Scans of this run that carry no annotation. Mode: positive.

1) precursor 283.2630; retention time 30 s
84.0821   369 / 89.0603   999 / 123.1185   255 / 133.0878   725 / 152.0586   258 / 184.9555   357 / 207.9723   385 / 215.9754   464 / 239.1491   774 / 261.0418   440

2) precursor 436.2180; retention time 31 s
149.0234   999 / 167.0359   118 / 167.0701   363 / 168.0680   171 / 181.0856   324 / 183.0678   117 / 200.0945   122 / 211.0963   850 / 212.1024   127 / 264.9233   112

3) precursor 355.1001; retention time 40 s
85.0299   178 / 127.0408   131 / 138.0568   265 / 166.0499   605 / 175.0390   159 / 192.0422   447 / 192.0660   999 / 193.0495   208 / 193.0692   173 / 194.1206   147

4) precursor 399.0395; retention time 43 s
159.0502   999 / 177.0607   501 / 185.0294   411 / 203.0399   534 / 219.0208   275 / 263.0066   546 / 297.0507   302 / 323.0248   400 / 341.0352   308 / 367.0145   379

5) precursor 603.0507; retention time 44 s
173.0122   146 / 175.0279   140 / 186.9915   106 / 201.0070   376 / 219.0175   653 / 237.0287   149 / 244.9966   456 / 263.0072   999 / 264.0107   85 / 415.0186   338

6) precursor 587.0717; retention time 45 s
159.0501   534 / 177.0633   337 / 219.0176   490 / 244.9975   524 / 263.0071   867 / 297.0508   462 / 323.0261   369 / 355.0573   356 / 381.0334   462 / 399.0426   999

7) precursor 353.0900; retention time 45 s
85.0298   96 / 97.0300   37 / 146.0615   46 / 175.0392   97 / 185.0423   328 / 191.0333   52 / 192.0415   124 / 192.0631   999 / 193.0500   105 / 193.0689   98

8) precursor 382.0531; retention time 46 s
85.0297   108 / 136.0618   252 / 173.0122   209 / 185.0447   148 / 201.0103   101 / 207.0322   118 / 220.1221   322 / 252.0769   454 / 263.0073   241 / 382.0530   999

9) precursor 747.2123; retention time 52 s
136.0392   104 / 164.0341   999 / 165.0397   80 / 181.0393   57 / 182.0447   321 / 196.0603   328 / 208.0602   93 / 224.0552   507 / 225.0621   56 / 242.0652   101

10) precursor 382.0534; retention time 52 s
85.0297   35 / 111.9072   17 / 147.0070   54 / 185.0424   122 / 186.0470   19 / 207.0316   78 / 220.1348   102 / 323.0907   20 / 362.8725   18 / 382.0530   999

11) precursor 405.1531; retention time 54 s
178.0497   63 / 180.0656   96 / 193.0399   31 / 196.0602   90 / 208.0603   999 / 209.0638   117 / 224.0552   157 / 225.0587   43 / 226.0713   133

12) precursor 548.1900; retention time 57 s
85.0296   50 / 146.0620   204 / 188.0706   999 / 189.0768   147 / 205.0970   303 / 206.1036   63

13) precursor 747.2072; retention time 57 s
136.0410   122 / 164.0341   999 / 165.0399   88 / 181.0399   67 / 182.0448   481 / 196.0603   360 / 208.0629   86 / 224.0552   563 / 225.0629   75 / 242.0659   155

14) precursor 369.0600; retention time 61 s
85.0298   166 / 110.0616   199 / 138.0550   999 / 162.0549   652 / 166.0499   801 / 177.0547   179 / 190.0527   166 / 208.0604   358 / 208.1360   134 / 352.0729   154

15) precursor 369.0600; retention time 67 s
85.0298   249 / 97.0297   120 / 138.0568   191 / 162.0550   999 / 166.0520   148 / 177.0572   184 / 190.0525   338 / 208.0636   504 / 208.1365   125 / 352.0671   274

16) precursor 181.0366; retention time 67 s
113.9639   669 / 131.9760   331 / 136.0393   732 / 141.9585   96 / 152.1069   336 / 159.9692   181 / 163.0388   98 / 164.0341   999 / 166.0135   352 / 181.0368   477

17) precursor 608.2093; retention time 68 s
144.0810   33 / 146.0600   211 / 188.0705   999 / 189.0739   130 / 205.0971   326 / 206.1005   52

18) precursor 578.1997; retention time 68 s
146.0601   202 / 188.0471   32 / 188.0706   999 / 189.0739   134 / 203.0811   51 / 205.0972   325 / 206.1037   46

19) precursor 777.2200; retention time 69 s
166.0501   186 / 178.0497   242 / 194.0448   999 / 195.0480   103 / 196.0604   583 / 208.0635   125 / 212.0555   304 / 224.0554   748 / 225.0627   90 / 242.0657   268

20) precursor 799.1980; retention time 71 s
185.0420   453 / 191.0568   72 / 203.0553   140 / 231.0479   268 / 234.0405   50 / 396.0901   999 / 397.0988   171 / 426.1002   759 / 427.1111   128 / 442.0810   62

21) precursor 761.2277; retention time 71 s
150.0553   86 / 178.0499   999 / 179.0559   89 / 194.0478   143 / 196.0604   392 / 197.0665   46 / 208.0605   320 / 224.0553   200 / 226.0711   74 / 242.0705   49

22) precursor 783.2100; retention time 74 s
185.0425   316 / 218.0455   59 / 231.0511   165 / 248.0564   66 / 380.0951   999 / 381.0978   216 / 410.1062   552 / 411.1182   57 / 426.1011   368 / 427.1089   54

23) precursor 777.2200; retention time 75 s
166.0500   284 / 178.0500   348 / 181.0368   118 / 194.0449   965 / 196.0605   711 / 208.0639   108 / 212.0551   302 / 224.0554   999 / 225.0590   122 / 242.0656   286

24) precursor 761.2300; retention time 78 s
150.0549   94 / 178.0499   999 / 179.0536   98 / 194.0480   42 / 196.0605   444 / 197.0663   40 / 208.0607   141 / 224.0553   256 / 226.0746   41 / 242.0657   54

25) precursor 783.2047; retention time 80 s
185.0453   222 / 203.0558   65 / 218.0462   62 / 231.0480   124 / 380.0952   999 / 381.0984   202 / 410.1055   149 / 426.1010   368 / 427.1111   62

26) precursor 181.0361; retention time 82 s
113.9640   999 / 131.9744   506 / 136.0411   460 / 141.9588   143 / 152.1070   554 / 159.9696   227 / 163.0390   579 / 164.0365   500 / 166.0135   739 / 181.0366   984

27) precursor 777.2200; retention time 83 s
166.0500   475 / 178.0498   504 / 181.0369   130 / 194.0448   636 / 196.0604   819 / 197.0639   77 / 212.0554   228 / 224.0553   999 / 225.0593   121 / 242.0657   367

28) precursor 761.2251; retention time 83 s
150.0550   97 / 178.0499   999 / 179.0534   101 / 196.0604   397 / 197.0637   48 / 208.0605   117 / 224.0553   214 / 226.0713   34 / 242.0658   56

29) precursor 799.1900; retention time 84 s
185.0421   797 / 186.0469   64 / 191.0578   147 / 203.0560   165 / 231.0475   569 / 300.0432   53 / 396.0947   254 / 410.1105   64 / 426.1013   999 / 427.1124   183

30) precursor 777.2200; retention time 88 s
166.0499   552 / 178.0499   402 / 181.0369   114 / 194.0448   600 / 195.0485   75 / 196.0605   747 / 212.0553   223 / 224.0553   999 / 225.0591   103 / 242.0657   314

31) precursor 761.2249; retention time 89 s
150.0550   115 / 178.0499   999 / 179.0533   108 / 196.0604   371 / 197.0639   44 / 208.0604   141 / 224.0553   213 / 226.0712   30 / 242.0658   51

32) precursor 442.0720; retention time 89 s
185.0417   391 / 208.0604   999 / 270.0332   244 / 279.0874   76 / 282.0642   148 / 288.0432   87 / 294.0281   502 / 312.0396   377 / 336.0452   170 / 396.0608   354

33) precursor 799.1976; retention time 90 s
185.0421   802 / 191.0583   120 / 203.0558   223 / 231.0472   480 / 282.0319   63 / 312.0432   52 / 396.0924   202 / 410.1127   79 / 426.1009   999 / 427.1042   232

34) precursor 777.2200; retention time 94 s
166.0499   619 / 178.0499   290 / 181.0369   112 / 194.0448   775 / 195.0483   87 / 196.0604   721 / 212.0553   300 / 224.0553   999 / 225.0590   115 / 242.0657   349

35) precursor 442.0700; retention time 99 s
85.0296   129 / 102.0929   429 / 185.0448   999 / 206.0450   257 / 270.0321   285 / 294.0282   552 / 312.0440   406 / 336.0463   337 / 396.0680   424 / 414.0782   126

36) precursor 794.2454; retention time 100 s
166.0499   162 / 181.0370   95 / 194.0448   207 / 196.0603   637 / 197.0636   64 / 212.0553   118 / 224.0552   999 / 225.0589   141 / 242.0656   557 / 243.0691   74

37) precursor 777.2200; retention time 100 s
166.0498   725 / 178.0497   236 / 181.0368   110 / 194.0447   806 / 195.0483   90 / 196.0603   683 / 212.0552   290 / 224.0552   999 / 225.0589   123 / 242.0656   292

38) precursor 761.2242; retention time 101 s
150.0550   107 / 178.0498   999 / 179.0532   102 / 194.0448   39 / 196.0604   398 / 197.0638   44 / 208.0603   180 / 224.0552   237 / 226.0711   42 / 242.0656   53

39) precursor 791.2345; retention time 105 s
178.0499   72 / 180.0655   101 / 181.0369   33 / 196.0604   177 / 208.0604   999 / 209.0637   112 / 224.0553   329 / 225.0590   38 / 226.0710   188 / 242.0658   95

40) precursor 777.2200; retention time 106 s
166.0498   614 / 178.0498   162 / 181.0368   95 / 194.0447   683 / 195.0482   77 / 196.0603   580 / 212.0552   237 / 224.0551   999 / 225.0587   118 / 242.0656   281

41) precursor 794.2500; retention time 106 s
166.0498   150 / 181.0369   94 / 194.0448   187 / 196.0604   532 / 197.0638   60 / 212.0552   112 / 224.0552   999 / 225.0589   138 / 242.0657   503 / 243.0691   59

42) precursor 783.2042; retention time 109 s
185.0420   251 / 203.0525   53 / 218.0422   111 / 231.0472   128 / 380.0949   999 / 381.0981   196 / 410.1057   282 / 411.1188   101 / 426.1003   625 / 427.1037   128

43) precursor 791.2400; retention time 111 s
178.0499   64 / 180.0656   95 / 193.0368   32 / 196.0604   158 / 208.0604   999 / 209.0639   120 / 224.0553   286 / 225.0587   32 / 226.0710   206 / 242.0658   70

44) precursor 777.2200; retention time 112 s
166.0498   721 / 178.0498   202 / 181.0368   120 / 194.0447   867 / 195.0481   93 / 196.0603   670 / 212.0552   317 / 224.0551   999 / 225.0589   117 / 242.0656   281

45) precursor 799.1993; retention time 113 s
185.0421   692 / 186.0486   61 / 191.0550   133 / 203.0526   145 / 231.0475   397 / 396.0915   142 / 410.1049   47 / 411.1258   92 / 426.1006   999 / 427.1036   212

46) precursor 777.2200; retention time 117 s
166.0499   682 / 178.0498   319 / 181.0369   125 / 194.0448   791 / 196.0604   759 / 208.0604   130 / 212.0552   284 / 224.0552   999 / 225.0590   118 / 242.0657   307

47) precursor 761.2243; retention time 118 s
150.0549   97 / 166.0498   51 / 178.0498   999 / 179.0532   103 / 194.0447   55 / 196.0603   408 / 208.0603   307 / 224.0552   198 / 226.0709   70 / 242.0656   47

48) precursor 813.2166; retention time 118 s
185.0421   115 / 231.0511   35 / 248.0528   184 / 410.0307   32 / 410.0538   44 / 410.1057   999 / 411.1089   203 / 426.1012   89

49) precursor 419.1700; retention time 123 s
137.0470   54 / 153.0543   64 / 181.0368   135 / 184.0603   59 / 196.0603   664 / 224.0551   999 / 242.0656   163

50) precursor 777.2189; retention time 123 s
166.0498   867 / 167.0533   79 / 181.0368   124 / 194.0447   999 / 195.0483   112 / 196.0603   587 / 212.0552   379 / 224.0552   956 / 225.0589   122 / 242.0656   212

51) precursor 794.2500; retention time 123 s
166.0498   167 / 181.0368   104 / 194.0448   197 / 196.0604   620 / 197.0637   61 / 212.0552   117 / 224.0553   999 / 225.0589   137 / 242.0657   530 / 243.0690   64

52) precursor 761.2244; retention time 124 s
150.0549   109 / 178.0499   999 / 179.0532   108 / 196.0604   383 / 197.0637   45 / 208.0603   92 / 224.0553   198 / 242.0655   45

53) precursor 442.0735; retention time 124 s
85.0298   97 / 97.0298   35 / 178.0358   39 / 178.0525   235 / 185.0423   999 / 186.0475   97 / 206.0457   379 / 207.0317   39 / 280.1577   38 / 442.0738   410

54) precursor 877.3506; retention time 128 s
98.0969   35 / 155.1180   70 / 229.2022   52 / 251.0699   53 / 265.0858   126 / 450.2385   34 / 464.2548   51 / 493.2808   999 / 494.2840   352 / 495.2860   36

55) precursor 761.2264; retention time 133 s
123.0442   45 / 166.0499   999 / 167.0534   97 / 178.0498   165 / 194.0448   303 / 195.0527   45 / 196.0606   67 / 208.0605   39 / 226.0711   80

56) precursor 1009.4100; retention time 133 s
155.1177   72 / 166.0501   101 / 229.2020   65 / 265.0857   134 / 464.2631   62 / 493.2809   999 / 494.2843   346 / 515.2631   327 / 516.2658   425 / 517.2686   127

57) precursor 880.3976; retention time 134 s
98.0969   49 / 155.1178   108 / 229.2021   70 / 251.0699   70 / 265.0857   187 / 450.2381   40 / 464.2545   58 / 493.2808   999 / 494.2838   360 / 495.2868   42

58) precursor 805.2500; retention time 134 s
153.0545   68 / 166.0499   999 / 167.0533   95 / 181.0369   104 / 194.0448   250 / 196.0604   704 / 197.0639   74 / 224.0553   168 / 225.0620   66 / 226.0708   91

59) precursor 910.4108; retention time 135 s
98.0968   42 / 155.1178   73 / 166.0499   63 / 229.2022   55 / 251.0700   53 / 265.0857   152 / 450.2376   45 / 464.2533   57 / 493.2807   999 / 494.2838   357

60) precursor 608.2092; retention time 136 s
130.0651   43 / 157.0760   296 / 166.0498   131 / 170.0811   202 / 195.0527   35 / 203.0814   999 / 204.0849   136 / 355.1285   92 / 372.1552   204 / 373.1588   46

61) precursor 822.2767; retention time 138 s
153.0547   74 / 166.0499   351 / 181.0370   134 / 194.0449   114 / 196.0605   999 / 197.0639   103 / 224.0553   349 / 225.0618   119 / 226.0708   79 / 256.0815   222

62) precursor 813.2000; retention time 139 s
144.0184   81 / 166.0498   223 / 174.0310   59 / 185.0447   111 / 231.0477   125 / 379.0879   233 / 380.0923   75 / 395.0614   999 / 396.0640   212 / 426.0946   143

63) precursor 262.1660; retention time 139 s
81.0712   47 / 84.9603   999 / 102.0929   52 / 102.9706   240 / 112.1135   50 / 120.9811   130 / 123.1184   64 / 139.0772   62 / 193.1414   64 / 217.1261   53

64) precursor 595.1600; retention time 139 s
166.0500   617 / 325.0706   526 / 355.0809   726 / 367.0808   487 / 379.0809   599 / 409.0916   999 / 421.0918   788 / 439.1023   996 / 457.1131   832 / 541.1351   481

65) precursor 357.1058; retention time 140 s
85.0290   30 / 166.0499   999 / 167.0534   100 / 176.0832   71 / 178.0523   59 / 195.0555   214 / 196.0452   45 / 313.0815   182 / 341.0830   38

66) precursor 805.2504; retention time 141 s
153.0545   60 / 166.0499   999 / 167.0534   81 / 181.0369   107 / 194.0448   242 / 196.0604   670 / 197.0638   66 / 224.0552   164 / 225.0622   62 / 226.0708   92

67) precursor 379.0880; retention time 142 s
95.0108   532 / 96.0187   492 / 97.0266   562 / 113.0211   529 / 125.0210   351 / 127.0383   316 / 141.0522   565 / 157.0471   415 / 169.0471   999 / 379.0896   283

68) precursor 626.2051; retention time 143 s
96.0186   95 / 128.0447   88 / 141.0523   90 / 157.0473   92 / 169.0494   170 / 185.0420   297 / 231.0474   310 / 379.0872   999 / 380.0912   245 / 410.1049   145

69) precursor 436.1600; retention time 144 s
137.0472   80 / 153.0545   91 / 181.0369   174 / 182.0404   37 / 196.0605   999 / 197.0638   244 / 198.0652   33 / 224.0553   188 / 225.0612   112 / 256.0812   34

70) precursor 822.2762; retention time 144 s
153.0546   68 / 166.0499   336 / 181.0369   132 / 194.0448   100 / 196.0604   999 / 197.0638   103 / 224.0553   361 / 225.0618   108 / 226.0706   69 / 256.0814   227

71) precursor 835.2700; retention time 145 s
137.0472   67 / 153.0546   91 / 166.0498   153 / 181.0369   154 / 194.0450   43 / 196.0604   999 / 197.0639   108 / 224.0553   321 / 225.0619   102 / 256.0815   86

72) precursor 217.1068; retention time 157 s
83.0497   154 / 87.0446   219 / 101.0601   172 / 111.0443   648 / 129.0548   237 / 155.0702   999 / 158.0813   352 / 173.0808   854 / 178.0496   126 / 217.1101   739

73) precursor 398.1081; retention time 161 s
97.0298   42 / 145.0284   135 / 149.0490   57 / 165.0444   54 / 177.0546   999 / 178.0582   117 / 195.0652   508 / 196.0687   68 / 208.0604   120 / 237.1138   53

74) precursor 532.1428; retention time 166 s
85.0290   124 / 103.0405   114 / 109.0301   64 / 127.0407   206 / 145.0494   107 / 166.0499   362 / 302.1020   107 / 324.0846   89 / 370.0889   102 / 532.1424   999

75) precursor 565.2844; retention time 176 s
163.0391   126 / 166.0522   98 / 177.0572   117 / 331.2085   247 / 332.2183   64 / 403.2299   393 / 404.2350   98 / 493.2621   159 / 494.2728   49 / 565.2831   999

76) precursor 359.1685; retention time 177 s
81.0712   21 / 133.0665   29 / 137.0615   24 / 178.0525   41 / 202.1102   23 / 215.1253   132 / 256.2276   46 / 287.1463   625 / 288.1498   107 / 359.1675   999

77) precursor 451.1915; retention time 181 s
95.0868   133 / 143.0361   233 / 155.0702   302 / 185.0449   188 / 199.0968   311 / 217.1110   189 / 245.1553   164 / 289.1408   999 / 290.1486   189 / 291.1616   494

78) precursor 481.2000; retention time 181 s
149.0618   106 / 177.0571   180 / 181.0882   100 / 209.0842   206 / 233.1554   122 / 319.1575   112 / 395.2090   113 / 437.2151   462 / 438.2245   109 / 481.2038   999

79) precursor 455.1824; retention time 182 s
120.0822   48 / 127.0404   50 / 133.1031   68 / 191.1432   111 / 232.0703   131 / 249.1521   57 / 293.1772   219 / 294.1803   48 / 394.1649   102 / 455.1861   999

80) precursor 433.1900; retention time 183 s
111.0458   143 / 155.0703   999 / 156.0759   98 / 166.0499   545 / 167.0726   276 / 173.0811   188 / 181.0496   159 / 196.0632   163 / 217.1105   168 / 271.1304   487

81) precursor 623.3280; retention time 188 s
85.0298   50 / 152.0727   52 / 177.0573   48 / 389.2510   360 / 390.2556   78 / 461.2721   302 / 462.2769   92 / 551.3040   171 / 552.3172   62 / 623.3250   999

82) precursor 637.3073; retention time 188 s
161.0619   90 / 193.0890   79 / 331.2082   261 / 403.2294   278 / 445.2402   134 / 475.2509   192 / 476.2628   73 / 565.2846   218 / 566.2979   82 / 637.3038   999

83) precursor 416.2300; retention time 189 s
85.0290   53 / 161.0620   90 / 166.0499   283 / 173.1329   42 / 191.1430   999 / 192.1465   173 / 193.0888   62 / 194.0476   38 / 219.1408   38 / 237.1519   39

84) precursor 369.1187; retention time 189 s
119.0507   100 / 123.1184   80 / 147.0462   145 / 161.0600   118 / 167.0707   132 / 175.0390   453 / 202.1106   78 / 207.0652   999 / 208.0696   124 / 291.1025   115

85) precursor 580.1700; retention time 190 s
145.0284   186 / 166.0522   49 / 177.0546   999 / 178.0580   116 / 207.0651   73 / 224.0553   47 / 321.0970   62 / 339.1072   34

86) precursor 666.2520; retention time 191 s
85.0296   33 / 89.0611   87 / 133.0874   79 / 169.0495   115 / 177.0568   31 / 192.0654   77 / 234.0773   35 / 320.1165   30 / 336.1124   96 / 666.2515   999

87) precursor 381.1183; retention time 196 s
85.0298   53 / 99.0451   42 / 105.0199   53 / 107.0871   52 / 127.0405   57 / 145.0304   165 / 145.0515   51 / 177.0546   999 / 178.0583   119 / 337.1143   69

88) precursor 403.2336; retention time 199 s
161.1348   92 / 166.0498   617 / 179.1456   87 / 194.0450   185 / 207.1410   118 / 208.0608   104 / 331.1743   90 / 331.2084   776 / 332.2186   162 / 403.2309   999

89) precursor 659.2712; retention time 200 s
85.0298   80 / 127.0407   101 / 131.0718   118 / 145.0515   85 / 151.0411   76 / 205.0509   89 / 267.0880   87 / 425.2189   82 / 497.2417   84 / 659.2679   999

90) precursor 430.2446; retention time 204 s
81.0713   110 / 109.1028   102 / 119.0858   131 / 187.1481   377 / 188.1538   72 / 189.1294   72 / 207.1411   120 / 233.1535   999 / 234.1610   173 / 235.1365   112

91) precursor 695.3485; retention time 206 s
389.2509   296 / 390.2615   72 / 461.2726   370 / 462.2836   97 / 503.2897   69 / 533.2931   483 / 534.2961   177 / 623.3248   238 / 624.3405   82 / 695.3470   999

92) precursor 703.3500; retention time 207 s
103.0768   94 / 109.0298   39 / 117.0922   50 / 127.0408   121 / 131.0704   817 / 177.0566   141 / 189.1144   48 / 381.1234   42 / 541.3033   87 / 703.3482   999

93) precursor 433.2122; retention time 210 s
111.0444   180 / 155.0703   999 / 156.0758   99 / 166.0498   126 / 173.0810   221 / 217.1069   168 / 273.1508   96 / 331.0869   92 / 389.1884   109 / 433.2086   345

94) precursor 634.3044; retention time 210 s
147.0460   261 / 179.0510   180 / 181.0879   210 / 211.0958   448 / 229.1257   183 / 285.1274   360 / 291.1996   178 / 469.2468   217 / 487.2464   999 / 488.2591   301

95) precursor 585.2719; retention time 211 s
167.0707   238 / 181.0859   142 / 211.1123   999 / 212.1154   227 / 213.1277   642 / 214.1315   185 / 229.1224   158 / 395.2230   326 / 423.2162   192 / 585.2709   282

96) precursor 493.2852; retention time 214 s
91.0553   85 / 98.0975   139 / 119.0510   169 / 149.0607   136 / 155.1202   251 / 209.0807   274 / 229.2044   92 / 251.0734   139 / 265.0863   427 / 493.2831   999

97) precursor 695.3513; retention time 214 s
177.0566   90 / 223.1020   64 / 389.2577   280 / 390.2606   66 / 461.2776   192 / 533.2953   494 / 534.3042   94 / 623.3327   257 / 684.8203   63 / 695.3467   999

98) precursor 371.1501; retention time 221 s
91.0555   247 / 119.0495   699 / 123.1185   206 / 137.0614   186 / 147.0441   882 / 151.0773   337 / 167.0723   180 / 181.0521   183 / 339.1226   999 / 340.1274   319

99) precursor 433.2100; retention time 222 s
81.0713   76 / 111.0457   160 / 155.0703   999 / 156.0743   106 / 166.0522   76 / 173.0810   224 / 202.1103   70 / 217.1105   169 / 389.1881   84 / 433.2074   415

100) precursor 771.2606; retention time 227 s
147.0456   62 / 175.0394   137 / 177.0554   58 / 184.0764   129 / 204.0419   55 / 205.0471   999 / 206.0524   65 / 262.2549   54 / 429.1595   132 / 771.2615   854

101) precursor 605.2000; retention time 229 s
89.0610   235 / 127.0403   83 / 133.0873   69 / 147.0458   97 / 179.0506   73 / 231.0669   204 / 232.0704   999 / 233.0773   148 / 395.1178   207 / 605.1987   899

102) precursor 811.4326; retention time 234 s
184.0758   162 / 505.3374   433 / 506.3466   124 / 577.3568   308 / 578.3682   74 / 619.3757   67 / 649.3787   496 / 650.3926   170 / 739.4278   220 / 811.4302   999

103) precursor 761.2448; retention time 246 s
91.0548   35 / 119.0494   83 / 147.0441   999 / 148.0474   105 / 181.0497   106 / 184.0733   128 / 191.0702   36 / 207.0651   85 / 371.1125   208 / 372.1153   45

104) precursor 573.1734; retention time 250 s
131.0718   54 / 177.0564   122 / 202.0604   384 / 213.0542   51 / 230.0553   387 / 231.0634   113 / 393.1018   196 / 394.1044   114 / 409.1330   163 / 573.1735   999

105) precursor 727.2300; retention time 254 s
119.0508   109 / 147.0441   999 / 167.0705   184 / 181.0496   92 / 245.0809   937 / 246.0843   133 / 339.1214   95 / 367.1173   181 / 399.1433   187 / 417.1557   110

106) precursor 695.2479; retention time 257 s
147.0441   299 / 290.0973   123 / 291.1061   137 / 301.0903   125 / 309.1174   108 / 319.0965   999 / 320.1014   319 / 321.1117   262 / 351.1231   377 / 352.1287   198

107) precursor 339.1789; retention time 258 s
81.0713   97 / 123.1188   129 / 137.0612   97 / 161.0598   198 / 279.1048   86 / 305.2152   48 / 309.1117   213 / 317.1075   95 / 323.2256   54 / 339.1776   999

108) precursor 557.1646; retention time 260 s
109.0293   31 / 145.0283   196 / 169.0497   135 / 177.0546   999 / 178.0579   143 / 303.0896   38

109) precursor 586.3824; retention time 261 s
81.0713   37 / 103.0767   152 / 117.0923   45 / 123.1181   45 / 131.0704   999 / 147.0464   133 / 189.1136   47 / 202.1105   38 / 216.1268   199 / 372.2306   39

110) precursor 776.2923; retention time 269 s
145.0305   213 / 147.0441   999 / 148.0493   114 / 167.0727   167 / 177.0546   917 / 229.0902   103 / 351.1287   143 / 371.1210   112 / 383.1491   830 / 384.1511   297

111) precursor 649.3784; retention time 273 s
147.0457   18 / 184.0746   23 / 220.7818   15 / 505.3347   510 / 506.3361   149 / 577.3561   426 / 578.3590   177 / 649.3768   999

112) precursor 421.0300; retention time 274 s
140.0262   53 / 156.0231   32 / 253.0533   41 / 257.0745   17 / 258.0828   37 / 265.0533   37 / 281.0414   21 / 293.0470   41 / 403.0247   18 / 421.0256   999

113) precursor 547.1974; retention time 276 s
107.0509   59 / 119.0495   124 / 147.0441   999 / 148.0473   107 / 167.0727   80 / 229.0898   60 / 231.1048   76 / 368.1308   75 / 383.1488   366 / 384.1514   119

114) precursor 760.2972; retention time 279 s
86.0979   77 / 147.0440   950 / 148.0497   94 / 167.0703   90 / 184.0734   777 / 229.0860   90 / 351.1228   80 / 368.1254   68 / 383.1487   999 / 384.1523   264

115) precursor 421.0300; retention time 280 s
81.0711   25 / 123.1180   25 / 140.0279   52 / 253.0561   29 / 257.0738   21 / 293.0511   49 / 345.1519   23 / 360.1750   38 / 361.1794   24 / 421.0251   999

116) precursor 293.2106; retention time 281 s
81.0713   516 / 87.0453   518 / 90.9778   416 / 93.0711   385 / 107.0869   247 / 113.0610   396 / 151.1134   389 / 172.0991   529 / 275.2041   241 / 293.2138   999

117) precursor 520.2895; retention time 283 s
111.0457   285 / 119.0872   449 / 129.0563   408 / 133.0649   403 / 133.1030   273 / 135.0808   467 / 149.0617   287 / 184.0732   252 / 443.2065   999 / 444.2082   382

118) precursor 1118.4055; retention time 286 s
119.0508   94 / 147.0441   999 / 148.0494   115 / 167.0703   103 / 245.0807   827 / 246.0843   94 / 339.1220   72 / 367.1176   118 / 399.1448   184 / 563.1912   111

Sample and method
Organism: Zea mays
Acquired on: Q-Exactive
Sample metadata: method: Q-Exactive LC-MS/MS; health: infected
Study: 3D-Maize I
